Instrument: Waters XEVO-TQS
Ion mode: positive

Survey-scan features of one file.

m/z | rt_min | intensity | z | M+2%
692.099 | 0.17 | 3.2e7 | - | -
362.537 | 0.23 | 3.2e7 | - | -
535.863 | 0.27 | 2.9e7 | - | -
760.713 | 0.32 | 2.9e7 | - | -
686.403 | 0.34 | 3.4e7 | - | -
714.757 | 0.36 | 3.2e7 | - | -
714.501 | 0.36 | 3.1e7 | - | -
326.310 | 0.36 | 2.9e7 | - | -
239.903 | 0.40 | 3.1e7 | - | -
686.467 | 0.44 | 3.1e7 | - | -
694.340 | 0.50 | 2.9e7 | - | -
515.701 | 0.51 | 3.4e7 | - | -
834.191 | 0.51 | 3.2e7 | - | -
686.531 | 0.53 | 3.1e7 | - | -
686.595 | 0.55 | 3.0e7 | - | -
714.437 | 0.57 | 2.9e7 | - | -
714.693 | 0.59 | 3.0e7 | - | -
535.735 | 0.61 | 3.0e7 | - | -
714.885 | 0.65 | 3.0e7 | - | -
686.723 | 0.65 | 2.8e7 | - | -
535.863 | 0.65 | 2.8e7 | - | -
686.467 | 0.69 | 3.2e7 | - | -
734.023 | 0.70 | 3.3e7 | - | -
714.565 | 0.78 | 3.2e7 | - | -
612.221 | 0.78 | 3.0e7 | - | -
760.713 | 0.80 | 2.9e7 | - | -
760.585 | 0.82 | 2.9e7 | - | -
834.127 | 0.91 | 3.3e7 | - | -
714.821 | 0.91 | 3.2e7 | - | -
515.701 | 0.97 | 3.4e7 | - | -
240.095 | 0.97 | 3.4e7 | - | -
760.393 | 0.99 | 3.0e7 | - | -
686.595 | 1.03 | 3.4e7 | - | -
331.431 | 1.12 | 3.5e7 | - | -
239.967 | 1.14 | 3.4e7 | - | -
781.003 | 1.18 | 4.2e7 | - | -
781.195 | 1.20 | 3.2e7 | - | -
780.746 | 1.22 | 4.8e7 | - | -
780.875 | 1.22 | 4.7e7 | - | -
780.554 | 1.22 | 4.3e7 | - | -
780.490 | 1.22 | 4.1e7 | - | -
781.067 | 1.22 | 4.1e7 | - | -
780.427 | 1.22 | 3.9e7 | - | -
780.362 | 1.22 | 3.7e7 | - | -
781.130 | 1.22 | 3.6e7 | - | -
781.259 | 1.22 | 3.3e7 | - | -
780.298 | 1.22 | 3.2e7 | - | -
694.340 | 1.22 | 3.1e7 | - | -
780.811 | 1.24 | 4.4e7 | - | -
239.903 | 1.26 | 3.4e7 | - | -
326.310 | 1.26 | 2.9e7 | - | -
239.839 | 1.28 | 3.2e7 | - | -
327.206 | 1.30 | 2.7e7 | - | -
362.537 | 1.31 | 3.1e7 | - | -
487.539 | 1.33 | 3.2e7 | - | -
780.938 | 1.37 | 5.0e7 | - | -
780.619 | 1.37 | 4.9e7 | - | -
780.682 | 1.37 | 4.8e7 | - | -
148.376 | 1.41 | 1.1e8 | - | -
452.400 | 1.43 | 1.3e8 | - | -
452.464 | 1.43 | 1.3e8 | - | -
452.528 | 1.43 | 1.3e8 | - | -
452.592 | 1.43 | 1.3e8 | - | -
452.656 | 1.43 | 1.3e8 | - | -
452.720 | 1.43 | 1.3e8 | - | -
452.784 | 1.43 | 1.3e8 | - | -
452.848 | 1.43 | 1.3e8 | - | -
452.912 | 1.43 | 1.3e8 | - | -
452.976 | 1.43 | 1.3e8 | - | -
453.040 | 1.43 | 1.3e8 | - | -
453.104 | 1.43 | 1.3e8 | - | -
453.168 | 1.43 | 1.3e8 | - | -
453.232 | 1.43 | 1.3e8 | - | -
453.296 | 1.43 | 1.3e8 | - | -
148.440 | 1.43 | 1.3e8 | - | -
148.568 | 1.43 | 1.3e8 | - | -
148.632 | 1.43 | 1.3e8 | - | -
148.696 | 1.43 | 1.3e8 | - | -
148.760 | 1.43 | 1.3e8 | - | -
148.824 | 1.43 | 1.3e8 | - | -
149.208 | 1.43 | 1.3e8 | - | -
149.144 | 1.43 | 1.3e8 | - | -
149.080 | 1.43 | 1.3e8 | - | -
149.016 | 1.43 | 1.3e8 | - | -
148.888 | 1.43 | 1.3e8 | - | -
148.504 | 1.43 | 1.3e8 | - | -
148.952 | 1.43 | 1.3e8 | - | -
452.336 | 1.43 | 1.3e8 | - | -
414.957 | 1.43 | 1.3e8 | - | -
453.360 | 1.43 | 1.3e8 | - | -
414.893 | 1.43 | 1.3e8 | - | -
415.021 | 1.43 | 1.3e8 | - | -
415.085 | 1.43 | 1.3e8 | - | -
414.829 | 1.43 | 1.2e8 | - | -
149.272 | 1.43 | 1.2e8 | - | -
415.149 | 1.43 | 1.2e8 | - | -
414.701 | 1.43 | 1.2e8 | - | -
414.765 | 1.43 | 1.2e8 | - | -
414.637 | 1.43 | 1.1e8 | - | -
415.213 | 1.43 | 1.1e8 | - | -
414.573 | 1.43 | 1.1e8 | - | -
453.424 | 1.43 | 1.0e8 | - | -
453.488 | 1.43 | 9.5e7 | - | -
414.509 | 1.43 | 9.3e7 | - | -
453.552 | 1.43 | 8.8e7 | - | -
415.277 | 1.43 | 8.8e7 | - | -
453.616 | 1.43 | 8.5e7 | - | -
453.680 | 1.43 | 8.5e7 | - | -
453.872 | 1.43 | 8.4e7 | - | -
453.936 | 1.43 | 8.3e7 | - | -
453.744 | 1.43 | 8.2e7 | - | -
454.000 | 1.43 | 8.2e7 | - | -
453.808 | 1.43 | 8.1e7 | - | -
454.064 | 1.43 | 8.0e7 | - | -
414.445 | 1.43 | 7.9e7 | - | -
452.272 | 1.43 | 7.4e7 | - | -
454.128 | 1.43 | 7.1e7 | - | -
149.336 | 1.43 | 6.8e7 | - | -
415.341 | 1.43 | 6.3e7 | - | -
454.192 | 1.43 | 6.1e7 | - | -
611.773 | 1.43 | 4.5e7 | - | -
611.837 | 1.43 | 4.4e7 | - | -
686.147 | 1.43 | 4.3e7 | - | -
683.203 | 1.43 | 3.7e7 | - | -
686.275 | 1.43 | 3.4e7 | - | -
609.277 | 1.45 | 5.4e7 | - | -
611.645 | 1.45 | 4.8e7 | - | -
611.901 | 1.45 | 4.4e7 | - | -
612.029 | 1.45 | 4.0e7 | - | -
686.211 | 1.45 | 3.9e7 | - | -
239.967 | 1.50 | 5.4e7 | - | -
240.287 | 1.50 | 5.3e7 | - | -
239.903 | 1.50 | 5.2e7 | - | -
240.095 | 1.50 | 5.1e7 | - | -
240.159 | 1.50 | 5.0e7 | - | -
240.351 | 1.50 | 4.7e7 | - | -
239.775 | 1.50 | 4.6e7 | - | -
305.572 | 1.50 | 4.3e7 | - | -
240.415 | 1.50 | 4.0e7 | - | -
334.631 | 1.50 | 3.5e7 | - | -
239.647 | 1.50 | 3.2e7 | - | -
388.075 | 1.50 | 2.8e7 | - | -
240.031 | 1.52 | 5.8e7 | - | -
240.223 | 1.52 | 5.1e7 | - | -
362.537 | 1.52 | 5.0e7 | - | -
239.839 | 1.52 | 4.6e7 | - | -
331.431 | 1.52 | 3.8e7 | - | -
239.711 | 1.52 | 3.7e7 | - | -
388.267 | 1.52 | 3.2e7 | - | -
326.310 | 1.52 | 3.0e7 | - | -
362.601 | 1.52 | 3.0e7 | - | -
733.959 | 1.54 | 3.3e7 | - | -
834.383 | 1.83 | 2.7e7 | - | -
834.831 | 1.85 | 2.5e7 | - | -
760.649 | 1.87 | 3.0e7 | - | -
751.240 | 1.87 | 2.8e7 | - | -
834.447 | 1.87 | 2.5e7 | - | -
832.527 | 1.90 | 4.8e7 | - | -
694.276 | 1.90 | 3.8e7 | - | -
760.521 | 1.90 | 3.2e7 | - | -
760.969 | 1.90 | 2.5e7 | - | -
694.468 | 1.90 | 2.5e7 | - | -
535.991 | 1.92 | 2.4e7 | - | -
714.821 | 1.94 | 3.4e7 | - | -
714.501 | 1.94 | 3.2e7 | - | -
831.182 | 1.94 | 2.9e7 | - | -
834.319 | 1.94 | 2.8e7 | - | -
760.841 | 1.94 | 2.8e7 | - | -
834.639 | 1.94 | 2.5e7 | - | -
832.911 | 1.96 | 4.7e7 | - | -
833.871 | 1.96 | 4.1e7 | - | -
326.886 | 1.96 | 3.9e7 | - | -
686.659 | 1.96 | 3.2e7 | - | -
714.437 | 1.96 | 3.1e7 | - | -
535.863 | 1.96 | 2.7e7 | - | -
832.463 | 1.98 | 5.0e7 | - | -
733.767 | 1.98 | 4.3e7 | - | -
326.822 | 1.98 | 4.0e7 | - | -
712.261 | 1.98 | 3.8e7 | - | -
834.191 | 1.98 | 3.5e7 | - | -
834.127 | 1.98 | 3.3e7 | - | -
834.255 | 1.98 | 3.2e7 | - | -
692.099 | 1.98 | 2.8e7 | - | -
832.591 | 2.00 | 5.2e7 | - | -
733.447 | 2.00 | 5.0e7 | - | -
833.551 | 2.00 | 4.6e7 | - | -
833.039 | 2.00 | 4.5e7 | - | -
833.487 | 2.00 | 4.4e7 | - | -
833.423 | 2.00 | 4.4e7 | - | -
833.807 | 2.00 | 4.3e7 | - | -
833.615 | 2.00 | 4.3e7 | - | -
833.103 | 2.00 | 4.2e7 | - | -
612.285 | 2.00 | 2.8e7 | - | -
751.176 | 2.00 | 2.5e7 | - | -
733.383 | 2.02 | 5.2e7 | - | -
733.703 | 2.02 | 4.8e7 | - | -
733.895 | 2.02 | 4.2e7 | - | -
833.999 | 2.02 | 3.7e7 | - | -
750.856 | 2.02 | 3.6e7 | - | -
760.457 | 2.02 | 3.2e7 | - | -
